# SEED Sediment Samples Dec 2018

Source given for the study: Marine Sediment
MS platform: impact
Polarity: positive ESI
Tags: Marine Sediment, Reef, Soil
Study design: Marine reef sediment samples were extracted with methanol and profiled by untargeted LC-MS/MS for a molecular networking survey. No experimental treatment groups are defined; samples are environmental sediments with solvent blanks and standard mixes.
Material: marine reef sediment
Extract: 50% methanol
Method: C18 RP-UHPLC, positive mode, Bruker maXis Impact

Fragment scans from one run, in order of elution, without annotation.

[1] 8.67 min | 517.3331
517.332 100
312.298 1
311.296 2

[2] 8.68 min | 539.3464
539.347 100
537.377 2
336.931 2
311.292 6
282.280 3
256.263 4
200.951 22

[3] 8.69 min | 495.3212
495.320 100
312.301 1
311.290 2
226.955 1
185.888 1
184.887 1
158.964 2
90.976 1

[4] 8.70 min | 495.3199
495.319 100
311.296 2
226.950 1
184.885 2
158.963 3
90.975 2

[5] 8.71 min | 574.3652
574.366 100
337.313 1
252.874 1

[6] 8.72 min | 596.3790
596.380 100
593.862 7
311.295 8
226.950 6
200.950 38

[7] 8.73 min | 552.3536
552.353 100
550.623 3
338.311 1
337.306 1
226.950 1
90.978 1

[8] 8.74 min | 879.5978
879.598 100
877.579 1

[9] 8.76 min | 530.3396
530.339 100
337.312 2
226.949 1
200.951 3
190.923 1
90.976 1

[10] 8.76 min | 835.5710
835.572 100
833.555 4
226.950 1

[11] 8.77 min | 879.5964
879.593 100
876.559 6
837.862 10
410.869 7
336.926 10
226.950 24
216.919 9
200.951 19
158.963 8
140.067 6

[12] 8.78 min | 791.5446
791.544 100
789.529 5

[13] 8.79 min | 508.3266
508.327 100
256.264 4
90.977 4

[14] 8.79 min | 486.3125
486.313 100
484.466 7
337.308 9
283.258 6
216.919 13
158.963 12
90.977 17

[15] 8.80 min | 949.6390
949.637 100
747.521 1
336.927 1
226.948 1
200.951 1
158.965 1

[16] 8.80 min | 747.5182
747.518 100
200.951 1

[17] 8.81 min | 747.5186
747.518 100
745.499 2
336.924 1
226.949 1
200.951 1

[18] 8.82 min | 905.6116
905.611 100
882.205 1
362.925 1
226.950 2
200.947 1

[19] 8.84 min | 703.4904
703.491 100
701.469 2
700.948 1
700.436 1
681.082 1
362.918 1
307.263 1
294.935 1
226.950 6
158.961 1

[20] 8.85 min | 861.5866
861.585 100
838.853 1
838.509 1
838.173 1
837.841 1
837.521 1
388.854 1
226.949 2
200.951 1

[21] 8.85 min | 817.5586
817.558 100
817.410 1

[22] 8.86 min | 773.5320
773.532 100
226.948 1

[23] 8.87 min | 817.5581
817.559 100
815.531 2
798.135 1
794.162 1
793.819 3
793.482 2
769.135 2
307.254 2
226.950 3
216.921 2

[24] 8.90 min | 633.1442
633.145 100
631.470 14
615.384 5
611.721 5
329.243 5
294.862 5
226.947 34
199.169 5
190.921 5
158.960 7

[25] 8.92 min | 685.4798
685.480 100
683.927 1
683.422 1
681.924 1
620.407 1
226.948 2
216.921 2
158.966 1
90.978 1

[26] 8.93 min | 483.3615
483.361 100
481.400 3
481.261 18
283.256 3
228.225 4
184.886 6
90.976 6

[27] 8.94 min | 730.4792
730.476 100
728.486 12
710.775 4
710.444 8
710.106 4
404.920 3
226.948 5
200.949 7
158.963 3
90.975 3

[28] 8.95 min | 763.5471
763.546 100
740.450 2
740.121 2
739.788 3
739.450 2
730.979 3
730.469 2
352.898 2
226.949 8
216.922 3

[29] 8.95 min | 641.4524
641.452 100
638.597 3
638.132 4
637.884 3
576.375 4
311.291 7
283.260 5
226.949 4
200.951 6
158.962 5

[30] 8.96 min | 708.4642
708.462 100
706.436 2
705.449 2
368.880 3
336.916 2
232.907 3
226.949 3
200.951 9
158.963 3
90.978 3

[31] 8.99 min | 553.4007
553.399 100
551.625 30
550.620 69
242.844 6
226.949 12
184.890 7
158.962 14

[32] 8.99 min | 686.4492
686.451 100
684.438 5
683.931 5
666.083 7
654.395 3
559.336 3
226.947 11
218.924 6
216.920 5
158.961 6

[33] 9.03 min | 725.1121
725.112 100
681.078 5
680.750 3
626.026 7
625.701 6
625.364 9
320.859 7
226.949 3
216.921 3
200.949 8

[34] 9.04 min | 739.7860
739.786 100
696.089 4
695.764 7
695.424 6
640.702 4
640.371 7
640.035 6
336.922 5
226.948 6
200.948 16

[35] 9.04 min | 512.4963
512.496 97
510.840 7
510.337 12
284.264 20
283.259 96
274.270 7
257.264 19
256.261 100
228.229 9
184.887 6

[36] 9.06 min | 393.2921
393.292 100
281.168 7
184.887 2
150.026 3
149.021 35

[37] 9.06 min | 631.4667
631.467 100
629.440 2
628.396 2
612.035 1
393.289 2
294.860 3
226.946 6
226.876 1
200.951 3
158.962 3

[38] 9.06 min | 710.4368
710.435 100
708.461 19
707.951 4
707.449 15
666.410 3
611.014 10
610.690 9
226.950 7
200.950 10
174.951 3

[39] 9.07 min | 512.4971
512.496 89
311.295 4
284.265 18
283.259 83
274.268 8
257.262 18
256.260 100
228.227 9
102.092 3

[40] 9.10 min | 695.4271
695.427 100
651.407 5
541.371 6
497.338 7
453.316 5
226.949 26
216.921 20
200.949 6
158.961 12
90.975 9

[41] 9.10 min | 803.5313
803.534 10
414.266 31
413.258 100
394.886 12
336.920 12
301.136 10
226.946 11
216.919 5
200.950 22
90.974 8

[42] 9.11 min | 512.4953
512.496 75
311.290 11
284.261 18
283.258 100
274.268 11
257.262 15
256.259 93
228.227 14
184.885 7
88.074 5

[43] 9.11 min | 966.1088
966.108 100
900.566 2
900.069 2
899.567 5
816.478 5
307.259 2
226.949 6
200.949 3
158.963 2
90.975 2

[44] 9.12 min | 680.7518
680.749 100
637.063 6
636.711 7
541.362 9
497.335 13
453.311 6
226.947 14
216.919 14
200.948 24
158.960 7

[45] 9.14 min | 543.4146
543.416 100
541.524 2
540.524 4
311.284 2
252.874 4
226.948 2
216.919 2
200.949 25
184.885 3
90.976 2

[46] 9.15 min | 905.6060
905.602 100
902.071 1
901.576 1
878.053 2
877.555 3
498.888 1
430.905 1
362.922 1
226.948 5
158.962 1

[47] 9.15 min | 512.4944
512.493 76
311.290 9
284.264 12
283.258 100
274.271 7
257.266 12
256.260 77
228.229 8
184.887 6
128.953 4

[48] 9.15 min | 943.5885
943.590 100
879.558 4
878.550 6
878.050 13
877.554 12
794.960 4
336.920 6
226.946 9
200.947 6
158.962 6

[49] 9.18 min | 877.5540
877.552 100
812.008 3
811.508 3
728.941 6
728.430 7
472.893 3
336.923 4
307.261 3
226.949 10
200.948 6

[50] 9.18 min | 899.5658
899.563 100
834.522 8
833.526 18
488.880 10
420.887 11
352.904 10
226.949 28
216.923 8
200.951 7
158.961 9

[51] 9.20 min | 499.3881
499.389 100
497.292 7
346.786 4
252.869 9
226.948 25
226.867 6
184.886 20
158.961 51
90.975 17

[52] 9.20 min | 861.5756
861.577 100
833.533 3
796.497 2
388.844 2
320.858 4
226.947 7
216.921 2
200.950 7
158.960 6
140.063 2

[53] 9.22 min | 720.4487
720.448 100
718.771 22
686.945 3
686.446 3
378.905 4
310.923 6
252.868 3
226.944 4
200.948 7
174.948 7

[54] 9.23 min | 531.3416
531.340 100
283.257 6
256.261 3
226.944 4
200.948 24
190.921 5
158.960 13
90.975 7

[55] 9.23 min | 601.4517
601.454 100
599.403 3
598.896 9
598.396 10
326.891 2
226.948 6
200.949 10
192.917 2
158.960 4
90.974 2

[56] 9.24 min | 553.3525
551.621 26
550.619 100
346.781 10
298.333 10
252.869 7
226.946 38
216.921 16
184.884 9
158.960 35
90.975 8

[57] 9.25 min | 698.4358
698.436 100
675.745 1
675.413 1
675.079 3
674.743 2
661.402 2
227.196 2
226.946 10
200.947 2
158.960 4

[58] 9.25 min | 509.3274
509.323 100
346.788 13
284.260 14
283.259 92
274.263 10
256.259 85
228.228 16
184.885 10

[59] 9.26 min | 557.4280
557.428 100
555.354 4
554.867 6
554.364 10
283.259 2
226.947 13
216.919 7
158.960 9
90.975 5

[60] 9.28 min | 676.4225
676.423 100
674.744 7
642.928 1
336.919 4
227.194 3
226.946 2
216.918 1
200.947 13
158.959 2
64.978 1
